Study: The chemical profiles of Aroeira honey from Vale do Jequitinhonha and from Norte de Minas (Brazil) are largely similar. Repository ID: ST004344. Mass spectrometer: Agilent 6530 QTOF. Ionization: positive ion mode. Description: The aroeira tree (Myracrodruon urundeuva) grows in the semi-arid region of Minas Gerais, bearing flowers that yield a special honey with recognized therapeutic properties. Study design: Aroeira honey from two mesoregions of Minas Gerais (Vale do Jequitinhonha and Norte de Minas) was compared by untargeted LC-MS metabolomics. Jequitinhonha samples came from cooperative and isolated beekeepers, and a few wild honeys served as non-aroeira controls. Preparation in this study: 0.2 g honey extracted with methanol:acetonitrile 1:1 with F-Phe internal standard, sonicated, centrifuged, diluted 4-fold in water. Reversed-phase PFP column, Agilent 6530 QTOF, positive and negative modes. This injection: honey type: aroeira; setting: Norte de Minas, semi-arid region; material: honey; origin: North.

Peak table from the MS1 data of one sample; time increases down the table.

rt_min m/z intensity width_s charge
9.71 109.102 2.5e3 6 -
9.71 181.076 1.8e3 4 -
9.71 353.112 1.1e3 7 -
9.71 126.091 1.1e3 7 -
9.72 317.117 1.2e3 12 -
9.72 216.124 1.1e3 6 -
9.72 179.071 1.0e3 14 -
9.72 347.084 2.3e3 36 -
9.72 367.130 1.6e3 9 -
9.72 167.072 1.3e3 4 -
9.72 399.130 1.2e3 5 -
9.72 109.075 1.1e3 10 -
9.72 382.150 1.0e3 20 -
9.73 265.025 1.6e3 8 -
9.73 261.128 1.6e3 25 -
9.73 123.045 1.5e3 6 -
9.73 151.113 1.0e3 5 -
9.73 152.903 1.0e3 13 -
9.73 363.202 9.4e2 4 -
9.74 149.059 2.1e3 18 -
9.74 271.085 1.5e3 4 -
9.74 122.066 1.2e3 9 -
9.74 377.113 1.1e3 9 -
9.74 341.267 9.2e2 8 -
9.75 242.155 1.7e3 8 -
9.75 345.149 1.4e3 5 -
9.75 267.117 1.3e3 6 -
9.75 446.797 1.1e3 5 -
9.76 212.118 1.1e3 6 -
9.76 109.066 9.8e2 6 -
9.77 513.160 3.2e3 4 1
9.77 123.119 1.1e3 5 -
9.77 253.107 1.9e3 4 -
9.78 253.105 2.1e3 6 -
9.78 353.304 1.4e3 35 -
9.79 335.106 1.4e3 5 -
9.79 315.194 9.9e2 4 -
9.79 171.057 9.3e2 4 -
9.80 432.283 2.2e3 4 -
9.80 152.982 1.1e3 11 -
9.80 111.087 9.5e2 11 -
9.81 311.113 2.1e3 5 -
9.82 331.131 2.6e3 7 -
9.82 367.077 2.4e3 9 -
9.82 415.256 1.9e3 5 -
9.82 353.113 1.2e3 5 -
9.82 158.153 1.1e3 12 -
9.82 293.103 1.1e3 6 -
9.82 174.991 1.1e3 6 -
9.82 311.138 1.0e3 8 -
9.82 149.096 9.6e2 5 -
9.83 352.109 3.1e3 5 -
9.83 244.942 2.1e3 154 -
9.83 309.162 1.3e3 4 -
9.83 243.163 9.2e2 3 -
9.83 324.136 1.9e3 3 -
9.83 195.092 1.6e3 6 -
9.83 136.113 1.4e3 8 -
9.83 110.070 1.4e3 8 -
9.83 217.105 1.2e3 32 -
9.83 211.092 1.0e3 8 -
9.84 273.187 1.2e3 10 -
9.84 128.145 9.2e2 8 -
9.85 229.099 1.5e3 4 -
9.85 128.070 1.5e3 4 -
9.85 152.903 1.3e3 2 -
9.85 216.978 1.3e3 13 -
9.86 126.949 1.0e3 12 -
9.88 273.126 1.5e3 5 -
9.88 161.066 1.5e3 4 -
9.88 105.034 1.0e3 19 -
9.88 277.070 9.9e2 5 -
9.88 130.066 3.3e3 19 -
9.88 451.214 2.1e3 4 -
9.88 513.159 2.0e3 4 -
9.88 112.956 1.9e3 58 -
9.88 331.134 1.3e3 6 -
9.88 137.964 1.2e3 14 -
9.88 355.174 1.2e3 6 -
9.88 361.117 1.1e3 5 -
9.88 126.966 1.0e3 10 -
9.88 223.066 9.1e2 22 -
9.89 201.124 1.4e3 28 -
9.89 122.055 1.4e3 11 -
9.89 382.146 1.2e3 12 -
9.89 176.070 1.0e3 4 -
9.89 120.906 9.6e2 5 -
9.89 250.144 9.5e2 4 -
9.89 166.961 9.2e2 6 -
9.89 153.138 9.1e2 18 -
9.90 137.061 1.1e3 9 -
9.90 165.128 9.9e2 14 -
9.90 223.095 9.2e2 4 -
9.91 172.038 9.6e2 4 -
9.91 344.147 9.6e2 5 -
9.91 125.060 9.2e2 16 -
9.92 232.132 2.3e3 4 -
9.92 109.065 1.2e3 5 -
9.92 121.101 1.1e3 6 -
9.92 167.108 9.1e2 12 -
9.93 209.118 3.6e3 6 -
9.93 149.097 2.6e3 6 -
9.93 131.085 2.4e3 6 -
9.93 355.194 1.2e3 4 -
9.93 150.115 9.6e2 9 -
9.94 183.102 2.0e3 4 -
9.94 265.024 1.6e3 10 -
9.94 123.081 1.3e3 10 -
9.94 166.958 9.5e2 4 -
9.94 216.126 9.5e2 13 -
9.94 191.107 1.4e3 5 -
9.94 165.091 1.0e3 6 -
9.94 119.086 1.0e3 16 -
9.95 304.176 3.3e3 3 -
9.95 337.090 2.9e3 5 -
9.95 347.121 2.3e3 17 -
9.95 125.097 1.4e3 11 -
9.95 251.090 1.3e3 7 -
9.96 142.123 2.1e3 9 -
9.96 333.149 2.0e3 14 -
9.96 465.197 1.5e3 3 -
9.96 116.931 1.4e3 16 -
9.96 352.213 1.2e3 4 -
9.96 243.942 1.0e3 12 -
9.97 360.104 1.1e3 5 -
9.97 267.116 1.1e3 6 -
9.97 289.128 1.0e3 11 -
9.97 230.080 9.6e2 7 -
9.98 170.117 1.1e3 8 -
9.99 159.068 1.5e3 4 -
9.99 363.111 9.8e2 4 -
9.99 391.156 1.4e3 2 -
10.00 158.061 2.5e3 5 -
10.00 194.118 1.5e3 6 -
10.00 160.075 1.4e3 4 -
10.00 325.271 1.0e3 25 -
10.00 158.096 9.3e2 6 -
10.00 223.100 9.3e2 10 -
10.01 307.145 3.1e3 7 -
10.01 259.153 1.7e3 6 -
10.01 158.156 1.3e3 13 -
10.01 138.965 1.1e3 28 -
10.02 109.102 3.1e3 5 -
10.02 393.298 2.3e3 83 -
10.02 309.126 2.2e3 4 -
10.02 226.143 1.2e3 4 -
10.02 330.132 1.1e3 3 -
10.03 118.920 3.1e3 12 -
10.03 924.015 1.2e3 13 -
10.03 289.165 9.9e2 13 -
10.03 161.096 9.4e2 13 -
10.04 215.129 1.4e3 17 -
10.05 347.125 2.1e3 4 -
10.05 282.168 1.2e3 3 -
10.05 184.112 9.8e2 7 -
10.05 341.269 9.4e2 20 -
10.06 281.166 2.8e3 4 -
10.06 315.153 2.4e3 24 -
10.06 155.034 1.2e3 4 -
10.06 373.039 1.2e3 7 -
10.07 179.070 2.6e3 5 -
10.07 279.160 1.5e3 23 -
10.07 261.127 1.3e3 5 -
10.07 245.078 1.2e3 9 -
10.07 201.098 1.2e3 5 -
10.07 123.081 1.2e3 5 -
10.08 363.201 2.2e3 5 -
10.08 151.113 1.7e3 5 -
10.09 349.101 2.7e3 18 1
10.09 363.198 2.6e3 5 -
10.09 255.111 1.8e3 5 -
10.09 367.131 1.8e3 9 -
10.09 272.166 1.4e3 6 -
10.09 170.997 1.1e3 18 -
10.09 122.069 1.0e3 10 -
10.09 147.043 9.9e2 7 -
10.09 111.011 9.7e2 9 -
10.10 127.039 1.3e3 13 -
10.10 109.065 1.2e3 6 -
10.10 176.070 1.1e3 5 -
10.10 216.981 1.0e3 18 -
10.10 148.076 1.8e3 5 -
10.10 231.076 1.5e3 5 -
10.10 343.131 1.4e3 5 -
10.10 135.081 1.3e3 9 -
10.10 341.209 1.2e3 5 -
10.10 254.121 1.0e3 4 -
10.11 383.099 3.2e3 4 -
10.11 206.081 2.7e3 4 -
10.11 150.091 2.5e3 5 -
10.11 136.076 2.0e3 4 -
10.11 423.087 1.8e3 4 1
10.11 133.064 1.8e3 5 -
10.11 335.101 1.7e3 11 -
10.11 259.152 1.6e3 5 -
10.11 162.091 1.6e3 8 -
10.11 362.199 1.5e3 2 -
10.11 160.077 1.2e3 4 -
10.11 413.062 1.2e3 4 -
10.11 150.127 1.2e3 10 -
10.11 345.150 9.7e2 5 -
10.12 132.045 2.6e3 6 -
10.12 300.123 1.8e3 5 -
10.12 414.268 1.6e3 8 -
10.12 357.154 1.5e3 5 -
10.12 349.182 1.1e3 13 -
10.12 109.029 1.0e3 9 -
10.13 311.114 3.2e3 5 -
10.13 245.129 2.2e3 5 -
10.13 343.136 1.1e3 7 -
10.13 314.127 9.7e2 5 -
10.14 333.188 2.2e3 5 -
10.14 186.149 1.3e3 22 -
10.15 459.282 2.1e3 4 -
10.15 476.307 2.0e3 4 -
10.15 262.182 1.2e3 4 -
10.15 167.066 1.1e3 6 -
10.15 365.107 1.1e3 16 -
10.15 547.197 1.1e3 5 -
10.16 273.183 1.4e3 12 -
10.16 313.179 1.3e3 5 -
10.16 103.055 1.2e3 8 -
10.16 305.155 1.1e3 7 -
10.16 449.793 9.5e2 13 -
10.17 227.113 2.5e3 3 -
10.17 147.082 9.5e2 7 -
10.18 309.162 2.6e3 4 -
10.18 453.174 2.4e3 4 1
10.18 455.183 2.3e3 5 -
10.18 391.285 2.1e3 91 -
10.18 241.945 2.0e3 24 -
10.18 137.061 1.6e3 7 -
10.18 141.959 1.3e3 45 -
10.18 233.081 1.1e3 5 -
10.18 124.991 1.1e3 16 -
10.18 257.132 9.2e2 7 -
10.19 211.031 2.6e3 6 -
10.19 347.122 2.2e3 11 -
10.19 180.101 1.3e3 3 -
10.19 442.805 1.1e3 6 -
10.19 134.059 9.6e2 9 -
10.20 133.928 1.6e3 52 -
10.20 195.053 1.0e3 5 -
10.20 487.218 1.0e3 5 -
10.20 200.108 9.7e2 3 -
10.20 129.070 9.6e2 14 -
10.21 495.242 1.5e3 5 -
10.21 249.147 1.4e3 3 -
10.21 167.035 1.2e3 32 -
10.21 249.046 9.3e2 14 -
10.21 259.155 1.2e3 9 -
10.21 134.063 1.1e3 6 -
10.22 230.176 1.6e3 5 -
10.22 209.154 1.5e3 4 -
10.22 116.931 1.3e3 19 -
10.22 181.087 1.2e3 5 -
10.22 223.067 9.4e2 4 -
10.23 149.059 1.7e3 5 -
10.23 420.154 1.2e3 4 -
10.23 152.982 1.0e3 5 -
10.23 128.143 9.5e2 10 -
10.24 111.090 1.0e3 21 -
10.25 335.108 1.7e3 5 -
10.25 273.098 1.1e3 6 -
10.25 122.056 9.8e2 8 -
10.26 269.129 1.5e3 4 -
10.26 170.996 1.2e3 10 -
10.26 121.098 1.1e3 3 -
10.26 348.103 1.1e3 8 -
10.26 382.146 9.1e2 6 -
10.26 487.216 2.3e3 4 -
10.26 165.091 1.3e3 5 -
10.27 309.126 1.1e3 8 -
10.27 147.080 1.1e3 10 -
10.28 159.083 1.1e3 14 -
10.28 409.184 1.1e3 6 -
10.28 133.065 9.8e2 10 -
10.29 247.095 2.9e3 5 -
10.29 159.067 1.8e3 4 -
10.29 109.067 1.8e3 3 -
10.29 161.132 1.7e3 3 -
10.29 439.184 1.7e3 7 -
10.29 351.144 1.6e3 4 -
10.29 335.101 1.5e3 3 -
10.29 147.117 1.5e3 5 -
10.29 124.083 1.1e3 2 -
10.30 439.188 2.5e3 5 1
10.30 189.128 2.1e3 4 -
10.30 119.086 2.0e3 14 -
10.30 135.117 1.4e3 4 -
10.30 416.249 1.4e3 5 -
10.30 167.107 1.3e3 9 -
10.30 273.186 1.3e3 8 -
10.30 345.155 9.8e2 4 -
10.31 149.096 3.7e3 5 -
10.31 165.128 2.2e3 4 -
10.31 309.103 1.5e3 6 -
10.31 133.101 1.0e3 10 -
10.31 399.223 1.0e3 4 -
10.31 227.106 2.2e3 7 -
10.31 251.164 1.3e3 4 -
10.31 382.151 1.2e3 11 -
10.31 289.127 1.1e3 18 -
10.31 207.103 1.0e3 6 -
10.31 273.131 9.6e2 5 -
10.31 149.131 9.6e2 6 -
10.31 111.082 9.5e2 5 -
10.32 118.919 3.4e3 72 -
10.32 356.112 2.9e3 4 1
10.32 100.933 1.9e3 9 -
10.32 122.068 1.5e3 4 -
10.32 132.102 1.5e3 3 -
10.33 288.125 2.4e3 4 -
10.33 105.036 1.2e3 20 -
10.34 304.192 1.7e3 6 -
10.34 114.092 1.5e3 8 -
10.34 150.126 1.1e3 4 -
10.34 130.029 1.1e3 22 -
10.35 240.943 2.8e3 187 -
10.35 135.044 2.6e3 12 -
10.35 367.130 2.6e3 4 -
10.35 363.112 9.7e2 6 -
10.36 333.156 2.0e3 5 -
10.36 241.106 1.4e3 6 -
10.36 353.303 1.3e3 14 -
10.36 124.039 9.8e2 3 -
10.37 195.093 3.3e3 5 -
10.37 306.208 1.9e3 3 -
10.37 261.126 1.6e3 19 -
10.37 283.108 1.8e3 6 -
10.37 303.149 1.1e3 14 -
10.37 153.054 9.7e2 10 -
10.37 114.067 9.6e2 6 -
10.37 167.111 9.3e2 4 -
10.37 435.186 9.3e2 5 -
10.39 181.123 1.1e3 4 -
10.40 137.097 1.5e3 7 -
10.40 385.147 1.5e3 2 -
10.40 163.113 1.4e3 3 -
10.40 114.092 1.0e3 7 -
10.41 451.156 1.6e3 5 -
10.41 139.076 1.2e3 11 -
10.41 272.130 1.2e3 4 -
10.41 117.071 1.2e3 5 -
10.42 123.081 3.7e3 6 1
10.42 121.102 3.5e3 6 -
10.42 207.100 1.7e3 6 -
10.42 165.129 1.4e3 5 -
10.42 389.178 3.0e3 4 -
10.42 347.123 2.6e3 11 -
10.42 321.093 1.3e3 5 -
10.42 273.131 1.2e3 4 -
10.42 166.087 1.1e3 4 -
10.42 131.086 1.0e3 15 -
10.42 223.095 9.5e2 5 -
10.43 149.097 3.1e3 6 -
10.43 185.075 1.4e3 4 -
10.43 497.195 1.2e3 5 -
10.44 520.333 1.5e3 4 -
10.44 251.162 1.2e3 4 -
10.44 151.076 1.2e3 8 -
10.44 382.150 1.0e3 15 -
10.45 189.128 2.9e3 6 -
10.45 235.026 1.6e3 8 -
10.45 503.307 1.5e3 4 -
10.45 264.101 1.2e3 3 -
10.45 349.184 9.9e2 4 -
10.45 158.997 9.3e2 6 -
10.46 183.092 3.4e3 7 -
10.46 195.033 3.1e3 6 -
10.46 200.061 2.3e3 11 -
10.46 649.271 2.3e3 5 -
10.46 149.059 1.7e3 5 -
10.46 351.172 1.6e3 7 1
10.46 365.100 1.3e3 5 -
10.46 139.006 1.0e3 8 -
10.46 348.124 1.0e3 8 -
10.47 211.005 2.0e3 7 -
10.47 179.061 1.3e3 7 -
10.47 259.151 9.9e2 6 -
10.48 123.117 2.8e3 6 -
10.48 335.103 2.5e3 17 -
10.48 287.112 2.0e3 16 -
10.48 124.992 1.6e3 9 -
10.48 219.060 1.5e3 8 -
10.48 371.158 1.5e3 6 -
10.48 373.148 1.4e3 6 -
10.48 363.115 9.5e2 6 -
10.48 147.115 9.2e2 5 -
10.48 138.091 1.7e3 10 -
10.48 229.017 1.4e3 8 -
10.48 351.132 1.1e3 6 -
10.48 388.137 1.1e3 6 -
10.48 261.046 9.2e2 11 -
10.49 150.126 1.7e3 10 -
10.49 312.166 1.6e3 7 -
10.49 273.100 1.5e3 5 -
10.49 328.144 1.2e3 6 -
10.49 477.823 1.0e3 16 -
10.50 167.035 1.7e3 16 -
